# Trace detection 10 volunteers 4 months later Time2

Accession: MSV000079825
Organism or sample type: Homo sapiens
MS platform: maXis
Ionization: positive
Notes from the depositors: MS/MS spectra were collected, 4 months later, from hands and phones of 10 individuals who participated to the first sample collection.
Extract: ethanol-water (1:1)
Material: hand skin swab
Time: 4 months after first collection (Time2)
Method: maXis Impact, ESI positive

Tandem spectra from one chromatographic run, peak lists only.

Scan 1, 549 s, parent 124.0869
105.9514=18.5
113.0157=13.6
121.9645=11.0
122.0964=15.9
124.0865=100.0

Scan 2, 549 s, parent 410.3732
109.1002=17.7
128.1041=13.5
153.1481=14.9
211.2188=14.5
303.3188=13.3
348.3227=17.2
358.3125=22.5
359.3131=13.3
376.3238=21.6
377.3170=14.7
378.3341=16.5
393.3568=14.5
408.3583=14.0
410.3718=100.0

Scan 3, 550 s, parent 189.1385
147.9289=17.9
147.9494=14.6
149.1184=35.7
149.9291=20.0
189.1387=100.0

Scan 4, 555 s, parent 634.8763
90.9918=16.4
158.9624=39.9
173.1447=19.2
189.1072=17.9
226.9521=100.0
227.9522=17.9
294.9308=30.8
362.9273=38.7
400.2033=24.2
430.9142=79.0
431.9473=16.7
455.3444=17.0
632.4449=23.0
633.0848=20.8

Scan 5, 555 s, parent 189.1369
106.9049=15.3
108.8987=11.7
147.9325=11.2
147.9664=20.4
149.1171=23.7
159.1012=13.9
189.1377=100.0

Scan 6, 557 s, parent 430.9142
90.9762=29.4
150.0265=9.8
158.9622=59.2
226.9528=100.0
227.0090=12.1
227.9566=8.8
270.8651=9.4
294.9375=11.3
334.0781=9.4
364.2494=8.5
371.1530=10.8
401.9290=11.5
429.2546=8.7
429.3065=10.4

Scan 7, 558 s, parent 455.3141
127.1104=4.5
158.9556=11.5
246.9219=13.5
320.8614=9.0
329.1817=15.8
413.2716=13.8
415.3213=11.5
452.5127=23.4
453.1811=17.5
453.2489=7.0
453.3378=8.2
453.3717=26.2
453.5287=9.9
455.3137=100.0

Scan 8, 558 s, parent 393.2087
158.9631=13.1
225.8806=19.7
226.9467=17.1
242.9259=13.4
285.9902=17.7
322.3140=13.4
326.8748=21.3
330.0562=16.1
347.1572=15.4
353.1081=17.1
391.1812=19.0
391.2480=14.4
391.3543=22.6
393.2098=100.0

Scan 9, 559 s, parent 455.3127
90.9747=19.9
200.2072=15.5
218.9238=14.3
226.9526=30.3
244.2614=10.1
317.8915=11.3
330.1681=11.9
385.1856=19.6
385.2403=11.6
397.2623=16.1
435.4119=13.1
453.3329=13.7
453.5125=17.6
455.3148=100.0

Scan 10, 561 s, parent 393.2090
90.9765=13.1
123.1146=12.9
129.9895=11.3
158.9605=10.4
226.9495=7.8
265.9689=12.7
265.9935=11.8
281.1573=9.8
321.1571=11.3
349.3817=12.2
350.2452=6.2
391.1887=11.6
391.3068=9.1
393.2095=100.0

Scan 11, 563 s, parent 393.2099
90.9803=7.0
149.0237=11.2
167.0245=13.8
226.9519=7.2
255.9533=8.9
257.0178=9.1
265.9708=8.5
306.2825=7.4
350.0180=7.2
351.7889=7.6
353.1414=8.3
389.1838=7.4
391.1808=11.0
393.2073=100.0

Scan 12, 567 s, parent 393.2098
90.9766=6.2
105.0659=8.0
136.1165=2.5
157.0943=6.2
158.9582=4.1
226.9596=10.1
240.8398=5.5
258.9169=6.7
268.9623=3.0
330.2769=4.8
349.8473=3.9
383.9215=5.9
391.1971=7.0
393.2114=100.0

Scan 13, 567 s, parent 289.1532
109.1065=13.3
243.0284=100.0

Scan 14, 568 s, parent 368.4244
134.9996=19.7
137.1424=19.0
236.1222=15.3
254.1959=15.7
321.2646=9.3
321.8641=7.7
329.2000=10.0
368.4242=100.0

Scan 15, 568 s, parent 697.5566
216.9291=33.5
249.1632=53.2
250.1724=23.2
560.4528=24.8
617.3979=23.2
694.4760=22.4
694.5469=25.6
694.9089=21.7
694.9929=21.7
695.2027=30.7
695.4800=22.8
695.5866=27.2
696.0163=22.4
697.5554=100.0

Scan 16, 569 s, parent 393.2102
90.9842=16.5
158.9682=12.9
218.9121=11.3
253.1720=12.9
259.9137=12.9
322.2641=18.1
323.2545=14.9
325.0855=10.0
327.2565=16.5
355.0331=14.2
388.7996=9.7
391.1967=9.1
391.3506=14.2
393.2097=100.0

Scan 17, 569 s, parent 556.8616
82.9444=50.0
174.0153=41.1
218.9222=100.0
226.9527=69.6
267.0985=50.0
289.2507=44.7
352.8922=63.4
363.0237=51.8
406.9562=43.8
487.3263=50.9
536.3633=46.4
553.8806=53.6
554.8740=49.1
555.2726=51.8

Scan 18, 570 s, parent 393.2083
158.9734=9.6
161.1691=10.0
175.1488=11.8
226.9530=10.0
258.9972=9.6
261.2665=13.5
265.9596=12.4
309.0234=9.3
311.7759=9.6
325.2366=11.1
391.1856=11.3
391.2328=8.7
391.2801=10.9
393.2098=100.0

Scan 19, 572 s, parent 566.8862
90.9766=48.5
158.9666=25.6
206.1219=16.1
216.9232=16.4
226.9510=100.0
294.9403=24.4
352.8859=17.6
362.9275=48.5
430.9153=36.3
431.9175=35.1
497.3328=16.1
564.4337=18.8
564.6019=21.4
565.0517=16.4

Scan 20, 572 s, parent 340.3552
84.0940=17.5
135.0112=25.1
139.1095=25.5
203.0560=17.1
228.2439=21.7
266.1854=9.5
274.1078=15.2
296.2929=18.2
322.3178=14.5
338.3463=19.4
340.3576=100.0

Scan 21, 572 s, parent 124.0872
82.9354=7.4
105.9526=57.9
121.9713=10.9
122.0307=4.4
124.0872=100.0

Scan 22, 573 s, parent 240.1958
90.9728=13.6
97.0956=14.8
98.0471=4.2
125.0967=20.5
128.1041=11.1
139.1023=12.5
158.9681=11.3
166.1205=9.9
171.9343=7.5
181.1623=13.9
182.1731=9.4
182.1824=12.0
212.1396=3.3
240.1973=100.0

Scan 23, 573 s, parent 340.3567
130.1235=13.3
165.1600=12.7
180.9643=14.1
209.2335=11.9
226.9436=4.2
235.1230=2.9
235.2298=11.1
240.2285=8.0
242.2501=14.6
260.9413=10.3
320.1096=9.6
338.2670=6.4
338.3373=17.5
340.3578=100.0

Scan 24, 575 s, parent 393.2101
129.9898=12.5
191.8018=4.6
218.1033=13.0
226.9500=19.6
265.9648=17.1
300.8082=8.1
320.8583=13.7
324.0031=13.0
331.1893=7.8
376.3245=14.4
393.2112=100.0

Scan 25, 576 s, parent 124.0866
82.0244=8.0
82.9426=3.1
100.9415=6.0
105.9541=39.8
124.0876=100.0

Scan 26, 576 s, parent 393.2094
191.9257=18.4
218.9240=8.0
226.9528=13.5
233.0587=5.2
252.8650=10.1
256.9678=17.7
281.1744=14.9
357.0009=15.6
378.2145=13.2
388.3642=6.2
391.1932=18.8
393.2114=100.0

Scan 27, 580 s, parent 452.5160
150.9247=6.3
173.0738=4.7
200.2464=5.6
270.3144=12.1
298.3430=4.3
299.3593=5.0
306.2719=4.6
322.1277=4.3
339.9561=4.7
367.9082=5.9
413.2467=4.9
450.3020=7.2
450.3441=4.6
452.5179=100.0

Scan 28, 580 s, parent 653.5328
214.1529=9.4
226.9497=11.6
264.9848=8.2
293.1865=8.5
299.1631=11.4
469.3378=10.4
631.9288=8.2
650.4485=18.0
650.7599=11.6
651.3947=9.6
651.4604=17.7
651.5457=10.2
651.6945=10.8
653.5308=100.0

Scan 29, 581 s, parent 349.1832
99.0801=4.3
128.1013=4.8
147.1125=3.8
149.1301=6.0
150.1296=4.9
179.0837=4.3
240.2183=4.9
251.2271=3.8
283.0550=4.0
304.2612=3.8
305.2687=4.3
321.3237=4.6
347.1372=6.1
349.1838=100.0

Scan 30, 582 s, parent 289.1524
106.0838=100.0
245.0076=75.9
246.1272=59.2
276.1531=79.6
